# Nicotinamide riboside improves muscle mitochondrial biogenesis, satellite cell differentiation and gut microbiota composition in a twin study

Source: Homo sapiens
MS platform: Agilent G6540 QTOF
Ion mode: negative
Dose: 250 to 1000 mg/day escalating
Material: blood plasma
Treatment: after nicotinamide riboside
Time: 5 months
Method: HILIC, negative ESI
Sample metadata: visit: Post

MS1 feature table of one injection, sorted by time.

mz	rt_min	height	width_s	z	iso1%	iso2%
788.999	12.24	9.1e2	6	-	-	-
975.022	12.24	8.0e2	4	-	-	-
692.999	12.25	1.1e3	35	-	-	-
708.999	12.25	1.1e3	23	-	-	-
767.005	12.25	1.1e3	46	-	-	-
731.003	12.25	1.0e3	12	-	-	-
722.998	12.25	9.5e2	16	-	-	-
738.995	12.25	9.2e2	4	-	-	-
599.006	12.26	1.2e3	6	-	-	-
428.995	12.26	1.2e3	7	-	-	-
507.001	12.26	1.2e3	11	-	-	-
560.994	12.26	1.1e3	7	-	-	-
312.990	12.26	1.0e3	10	-	-	-
703.001	12.26	9.3e2	15	-	-	-
532.996	12.27	1.3e3	20	-	-	-
597.001	12.27	1.2e3	58	-	-	-
873.002	12.27	8.9e2	30	-	-	-
464.993	12.28	1.3e3	9	-	-	-
320.996	12.28	1.2e3	35	-	-	-
910.993	12.28	1.0e3	4	-	-	-
773.001	12.28	8.2e2	16	-	-	-
534.996	12.29	1.3e3	12	-	-	-
484.990	12.29	1.3e3	6	-	-	-
392.990	12.29	1.2e3	16	-	-	-
651.001	12.29	1.1e3	12	-	-	-
402.990	12.29	9.8e2	4	-	-	-
866.995	12.29	8.8e2	4	-	-	-
754.997	12.29	8.2e2	4	-	-	-
168.990	12.29	8.1e2	15	-	-	-
322.992	12.30	1.0e3	4	-	-	-
609.006	12.30	8.8e2	8	-	-	-
897.001	12.30	8.3e2	22	-	-	-
869.015	12.30	8.2e2	11	-	-	-
259.000	12.31	1.2e3	13	-	-	-
398.997	12.31	1.1e3	12	-	-	-
296.994	12.31	9.2e2	7	-	-	-
949.009	12.31	8.3e2	23	-	-	-
414.996	12.32	1.2e3	32	-	-	-
555.005	12.32	1.1e3	5	-	-	-
711.005	12.32	1.0e3	10	-	-	-
